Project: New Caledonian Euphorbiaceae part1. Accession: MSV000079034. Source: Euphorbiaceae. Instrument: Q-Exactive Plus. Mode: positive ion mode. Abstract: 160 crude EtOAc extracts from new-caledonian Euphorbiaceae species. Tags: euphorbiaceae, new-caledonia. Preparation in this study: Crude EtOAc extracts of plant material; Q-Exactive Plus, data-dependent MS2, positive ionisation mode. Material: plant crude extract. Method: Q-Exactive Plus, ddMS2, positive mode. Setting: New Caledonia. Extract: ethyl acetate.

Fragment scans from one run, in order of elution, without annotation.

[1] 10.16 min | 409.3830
#peak_mz,Intensity
95.0859,100
109.1014,74
137.1323,65
81.0704,50
121.1013,46
123.1169,44
135.1168,41
149.1325,38
107.0856,33
147.1168,26
163.1483,23
161.1322,22
175.1479,22
271.2426,21
111.1169,19
69.0704,18
203.1791,17
93.0703,14
133.1012,14
191.1797,13
83.0860,13
67.0547,13
231.2108,13
119.0856,13
409.3817,12
189.1637,12
177.1640,12
97.1014,11

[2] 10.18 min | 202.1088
#peak_mz,Intensity
161.0821,100
120.0557,14
202.1089,11
179.0927,6
162.0874,5
93.0450,5
134.0710,4
79.0296,4
121.0635,3
119.0605,3
175.0983,3
68.0501,3
95.0608,2
145.1010,2

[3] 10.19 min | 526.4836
#peak_mz,Intensity
83.0859,100
55.0549,85
57.0705,24
89.0599,23
145.1221,17
95.0857,16
109.1012,16
121.1010,14
149.1322,6
69.0704,6
127.1118,6
81.0704,6
71.0860,6
97.1014,6
135.1164,5
84.0892,5
247.2419,5
53.0391,5
123.1169,4
193.0197,4
133.0862,4
475.3940,4
85.1014,4
187.9425,3
201.8995,3

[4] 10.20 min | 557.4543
#peak_mz,Intensity
557.4564,100
133.0856,2
121.1022,2
151.9491,2

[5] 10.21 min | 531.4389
#peak_mz,Intensity
531.4385,100
345.2517,8
163.8356,7

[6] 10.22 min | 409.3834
#peak_mz,Intensity
95.0859,100
137.1325,68
109.1014,58
81.0704,50
123.1170,40
149.1326,35
121.1014,33
135.1169,26
107.0857,24
163.1480,20
69.0705,18
161.1322,15
133.1011,15
147.1166,15
93.0703,14
111.1170,11
119.0855,11
231.2106,10
175.1482,10
191.1793,9
83.0858,9
271.2419,8
203.1797,8
189.1637,8
97.1015,7
177.1633,7
57.0705,7
67.0547,7

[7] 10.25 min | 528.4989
#peak_mz,Intensity
97.0652,100
263.1290,43
83.0859,30
95.0864,27
93.0705,22
60.0921,21
55.0550,20
125.0671,19

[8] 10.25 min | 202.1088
#peak_mz,Intensity
161.0822,100
120.0557,17
202.1090,13
93.0450,6
79.0295,5
179.0921,4
162.0880,4
121.0636,4
134.0714,4
175.0978,3
119.0607,3
95.0609,3
159.1172,3

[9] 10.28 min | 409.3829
#peak_mz,Intensity
95.0859,100
137.1324,74
109.1014,66
81.0704,60
123.1169,39
121.1013,33
135.1167,30
149.1324,30
107.0858,24
231.2105,21
69.0704,20
271.2413,18
163.1481,18
147.1169,16
111.1171,15
133.1011,15
161.1321,14
83.0860,12
119.0856,12
175.1483,12
177.1638,11
191.1792,11
257.2260,10
189.1633,10
93.0701,10
203.1795,9
67.0548,9
57.0706,9

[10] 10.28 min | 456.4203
#peak_mz,Intensity
456.4199,100
81.0704,21
60.0451,14
95.0858,6
93.0701,5
71.0860,4
70.0658,4
109.1013,4
57.0705,4
107.0859,4
397.3827,3
105.0702,3
135.1167,3
161.1325,3
69.0704,3
85.1016,3
97.1015,3
149.1326,3
147.1172,2
123.1168,2
121.1012,2
83.0860,2
438.4129,2
133.1016,2
119.0855,1
111.1173,1
215.1792,1
175.1481,1

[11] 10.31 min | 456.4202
#peak_mz,Intensity
456.4197,100
81.0703,30
60.0451,20
93.0702,8
95.0858,8
70.0656,6
147.1164,6
71.0863,5
109.1016,5
133.1010,5
121.1010,5
107.0856,5
85.1015,5
69.0703,5
397.3820,4
57.0704,4
135.1168,4
161.1320,4
438.4084,3
82.0735,3
149.1323,3
97.1012,3
201.1637,3
83.0859,3
105.0700,3
163.1478,3
175.1476,3
111.1166,2

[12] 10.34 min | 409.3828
#peak_mz,Intensity
95.0859,100
109.1013,75
137.1324,63
81.0703,55
123.1171,40
149.1322,37
135.1168,35
121.1011,33
69.0704,22
163.1480,21
107.0857,21
231.2102,19
111.1166,16
133.1010,14
161.1320,13
83.0860,12
119.0858,12
191.1790,12
271.2421,7
147.1163,7
205.1947,6
93.0701,6
175.1485,6
203.1795,6
217.1960,6
285.2560,5
97.1013,5
189.1628,5

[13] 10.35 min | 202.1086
#peak_mz,Intensity
161.0820,100
120.0556,17
202.1084,13
93.0452,6
179.0927,5
134.0711,5
79.0294,5
162.0870,5
121.0632,3
119.0604,3
95.0606,2
145.1012,2

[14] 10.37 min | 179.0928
#peak_mz,Intensity
137.0821,100
56.0138,29
95.0607,27
97.0401,18
179.0926,17
136.0871,13
110.0716,11
138.1022,8
161.0826,7
162.1025,7
137.1073,6
68.0499,6
120.0557,5
97.0762,4
122.0714,4
112.0872,3
138.0664,2
121.0763,2
134.9565,2

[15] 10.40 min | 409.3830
#peak_mz,Intensity
95.0859,100
109.1013,72
81.0704,67
137.1324,66
123.1168,51
135.1170,42
121.1014,41
149.1323,36
107.0856,35
163.1483,30
69.0705,26
161.1321,24
133.1010,23
147.1171,18
271.2419,11
159.1169,9
231.2113,8
119.0860,8
409.3810,8
191.1800,7
177.1630,7
189.1637,7
151.1487,7
83.0862,7
111.1174,7
175.1480,7
217.1955,7
97.1016,6

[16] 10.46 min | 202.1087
#peak_mz,Intensity
161.0821,100
120.0556,17
202.1089,13
93.0450,7
79.0294,6
179.0923,6
121.0637,5
162.0885,5
134.0710,4
119.0604,3
68.0499,3
175.0977,2
95.0604,2

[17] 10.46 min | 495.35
#peak_mz,Intensity
318.7915,100
336.8029,91
308.8085,22
285.8155,21
325.8104,21
226.8932,15
381.7999,15
363.7892,14
309.8145,11
280.8670,10
359.8148,10
291.8051,10
267.1731,6
337.8061,6
57.0704,6
426.7964,6
319.7969,5
239.1787,5
208.8831,5
81.0704,4
211.1108,4
495.3433,4
277.1596,4
295.1697,4
343.8219,3
201.8652,3
95.0859,3
408.7864,3

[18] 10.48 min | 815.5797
#peak_mz,Intensity
335.1618,100
74.0970,13
336.1647,11
615.4013,7

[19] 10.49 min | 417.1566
#peak_mz,Intensity
417.1563,100
98.0967,26
151.0752,21
182.1537,10
191.1061,10
150.0673,5
153.0545,3
374.0547,3
152.0796,3
181.2229,3

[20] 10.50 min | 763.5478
#peak_mz,Intensity
335.1614,100
535.3390,12
336.1647,10
563.3697,3
307.1658,3

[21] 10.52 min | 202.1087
#peak_mz,Intensity
161.0821,100
120.0557,17
202.1087,12
93.0450,6
79.0295,5
162.0869,5
179.0926,5
121.0640,4
134.0712,4
119.0603,3
114.9563,2
95.0606,2

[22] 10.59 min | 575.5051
#peak_mz,Intensity
95.0859,100
81.0704,96
67.0549,73
57.0706,66
71.0861,57
109.1014,47
85.1016,32
83.0860,32
69.0705,32
93.0703,22
55.0549,19
123.1171,18
97.1016,16
107.0859,14
79.0547,14
121.1014,11
91.0546,8
133.1013,8
119.0858,7
105.0701,6
135.1167,5
147.1168,5
137.1322,5
82.0737,4
161.1325,4
99.0805,3
149.1325,3
175.1481,3

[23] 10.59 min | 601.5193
#peak_mz,Intensity
95.0859,100
81.0703,98
67.0548,79
69.0704,56
109.1013,45
83.0859,44
121.1013,30
93.0702,30
97.1015,30
55.0549,28
79.0547,23
135.1167,23
123.1169,17
107.0857,17
57.0706,13
149.1321,10
133.1012,9
119.0856,9
71.0860,9
91.0548,8
111.1170,8
105.0701,7
137.1320,7
163.1474,6
147.1167,6
161.1324,6
111.0808,5
97.0650,5

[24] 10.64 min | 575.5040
#peak_mz,Intensity
95.0859,100
81.0704,94
57.0706,79
71.0861,63
67.0549,60
109.1014,43
85.1017,37
83.0860,28
69.0704,28
123.1169,21
55.0550,18
97.1017,17
93.0703,16
121.1016,12
79.0549,12
91.0548,11
119.0857,5
161.1327,5
107.0858,5
135.1175,4
133.1016,4
147.1174,4
151.1477,2
105.0701,2
522.3145,2
149.1333,2

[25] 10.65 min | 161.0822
#peak_mz,Intensity
161.0822,100
120.0558,63
121.0638,58
93.0452,27
79.0296,21
134.0714,19
68.0501,15
80.0374,9
107.0604,7
119.0607,6
96.0447,6
133.0632,5
95.0607,5
138.0663,5
119.0857,4
66.0343,4
105.0702,4
108.0558,2
67.0296,2
92.0498,2
81.0454,2
54.0345,2
133.1014,2
135.0666,2
82.0531,2
111.9688,2
159.0672,2
94.0404,2

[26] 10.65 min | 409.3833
#peak_mz,Intensity
95.0860,100
109.1015,84
137.1325,52
81.0704,49
149.1324,42
135.1171,39
163.1480,39
123.1169,37
121.1015,33
107.0859,28
69.0704,23
161.1327,23
147.1169,19
191.1796,16
111.1171,16
271.2430,15
119.0857,13
175.1478,12
133.1008,12
93.0703,12
203.1800,11
219.2119,9
83.0862,7
189.1643,6
177.1642,6
257.2270,6
245.2264,6
205.1956,5

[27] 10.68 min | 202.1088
#peak_mz,Intensity
161.0822,100
120.0558,14
202.1089,12
179.0927,6
93.0451,5
162.0864,5
79.0295,4
121.0642,4
134.0716,4
119.0607,3
175.0982,3
95.0606,2
68.0500,2

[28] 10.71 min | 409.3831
#peak_mz,Intensity
95.0859,100
109.1015,79
81.0704,52
137.1324,47
149.1324,44
123.1171,40
135.1167,35
163.1479,33
121.1013,29
107.0859,25
191.1793,21
69.0705,20
111.1168,18
147.1167,14
271.2426,14
203.1796,13
177.1638,12
175.1481,12
83.0859,11
133.1010,11
93.0702,10
231.2110,10
119.0856,10
205.1952,9
161.1326,9
257.2267,6
409.3790,6
57.0706,5

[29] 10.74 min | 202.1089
#peak_mz,Intensity
161.0823,100
120.0560,17
202.1085,15
93.0452,8
79.0297,6
179.0925,6
162.0882,5
134.0717,5
121.0637,4
68.0501,3
119.0607,3

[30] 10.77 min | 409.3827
#peak_mz,Intensity
95.0859,100
109.1015,78
137.1325,55
81.0704,50
123.1170,43
149.1325,38
121.1013,31
163.1481,27
135.1167,27
107.0858,22
69.0704,18
191.1798,17
111.1172,15
161.1324,14
231.2104,14
133.1013,12
203.1792,12
271.2416,12
147.1168,11
83.0861,11
177.1636,10
93.0703,10
175.1479,10
67.0547,9
205.1950,9
257.2263,9
409.3840,9
259.2411,9

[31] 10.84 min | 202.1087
#peak_mz,Intensity
161.0821,100
120.0558,17
202.1087,14
179.0925,7
93.0451,6
79.0294,5
121.0642,4
162.0871,4
134.0713,4
119.0607,3
175.0980,3
68.0503,2

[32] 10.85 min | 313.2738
#peak_mz,Intensity
57.0706,100
71.0861,73
85.1016,34
95.0860,29
57.0341,21
81.0703,20
69.0704,16
83.0860,9
109.1015,8
67.0549,7
97.1019,5
123.1179,5
313.2746,4
165.0560,4
212.7753,3

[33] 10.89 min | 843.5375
#peak_mz,Intensity
503.2440,100
565.2447,30
521.2548,28
504.2474,17
491.2072,7
566.2446,6
492.2123,6
69.0703,5
537.2475,5
522.2589,4
563.3488,4
477.2660,4
475.2463,2
501.2270,2

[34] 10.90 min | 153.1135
#peak_mz,Intensity
153.1133,100
112.0873,98
136.0869,67
111.0919,36
95.0608,35
110.0717,20
70.0656,16
111.0806,13
71.0609,11
97.0762,10
109.0762,10
85.0764,9
59.0609,9
122.0713,8
68.0499,8
83.0607,7
135.0916,4
58.0658,4
126.1027,4
72.0449,4
94.0651,4
56.0501,3
111.0552,3
84.0560,2
137.1066,2
93.0702,2
137.0935,2
69.0453,2

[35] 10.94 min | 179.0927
#peak_mz,Intensity
137.0822,100
56.0138,40
95.0608,28
97.0400,27
179.0927,18
136.0870,17
110.0716,13
155.9746,10
138.1024,10
162.1023,9
68.0499,7
161.0820,7
137.1074,5
121.0761,4
112.0874,3
120.0556,3
96.0562,3
122.0719,2
109.0764,2
108.0564,2
138.0861,2
111.0923,2

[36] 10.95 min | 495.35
#peak_mz,Intensity
318.7924,100
336.8025,96
325.8106,23
308.8071,22
226.8934,19
381.7994,16
285.8149,15
319.7960,13
363.7890,12
337.8036,11
326.8172,11
280.8676,10
208.8831,9
359.8164,9
309.8141,9
291.8044,9
495.3426,9
408.7852,5
426.7940,5
307.8007,4
343.8210,3
269.8204,3
354.8116,2
366.0333,2
219.8762,2
230.2318,2
298.2870,2
175.8342,2

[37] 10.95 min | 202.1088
#peak_mz,Intensity
161.0821,100
120.0557,13
202.1090,12
93.0451,6
79.0295,5
162.0869,4
179.0926,4
134.0711,4
121.0636,4
175.0977,3
119.0605,3
114.9561,2
68.0500,2

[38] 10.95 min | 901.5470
#peak_mz,Intensity
545.2186,100
517.2236,26
573.2128,26
499.2126,25
529.2239,23
546.2212,20
605.2392,10
64.0530,10
555.2029,8
518.2287,8
535.2354,6
69.0705,6
527.2105,6
561.2123,6
574.2166,5
563.2271,5
530.2256,4
473.1964,4
562.2182,4
500.2145,4
83.0860,3
606.2409,3
471.2175,3
515.2087,3
623.2484,3

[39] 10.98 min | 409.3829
#peak_mz,Intensity
95.0858,100
137.1323,65
109.1013,63
81.0703,59
123.1168,38
149.1322,36
135.1167,30
231.2102,28
107.0857,28
121.1014,28
133.1012,19
69.0704,19
271.2407,18
147.1167,17
163.1481,16
83.0858,15
175.1478,13
177.1637,13
409.3805,12
161.1327,11
111.1170,11
191.1789,11
119.0856,11
93.0701,11
259.2414,10
203.1786,9
57.0705,9
67.0548,9

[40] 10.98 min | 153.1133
#peak_mz,Intensity
153.1132,100
112.0872,75
136.0869,52
111.0919,34
95.0606,29
110.0715,15
59.0610,12
109.0761,12
85.0764,10
68.0499,10
111.0803,9
70.0657,9
97.0762,8
71.0608,8
122.0713,6
126.1026,6
135.0917,5
83.0607,3
58.0657,3
94.0654,3
137.1071,3
69.0705,2
56.0501,2
84.0811,2
69.0450,2
82.0654,2
96.0808,2
107.0858,2

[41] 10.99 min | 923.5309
#peak_mz,Intensity
551.2052,100
595.1943,19
552.2083,19
645.2297,9
601.2414,6
585.2107,6
569.2130,6
586.2134,6
523.2075,5
81.0705,3
627.2170,3
333.2045,3
596.1980,2

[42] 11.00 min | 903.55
#peak_mz,Intensity
546.2214,100
545.2185,55
547.2247,30
518.2267,25
530.2264,24
500.2173,24
574.2164,23
499.2119,15
529.2225,15
517.2232,14
573.2128,13
501.2278,12
606.2397,11
575.2200,9
519.2313,8
531.2310,8
556.2050,8
605.2358,7
564.2300,7
563.2282,7
69.0703,7
528.2101,5
97.1014,4
474.1965,4
536.2375,4
607.2430,4
83.0860,4
502.2331,4
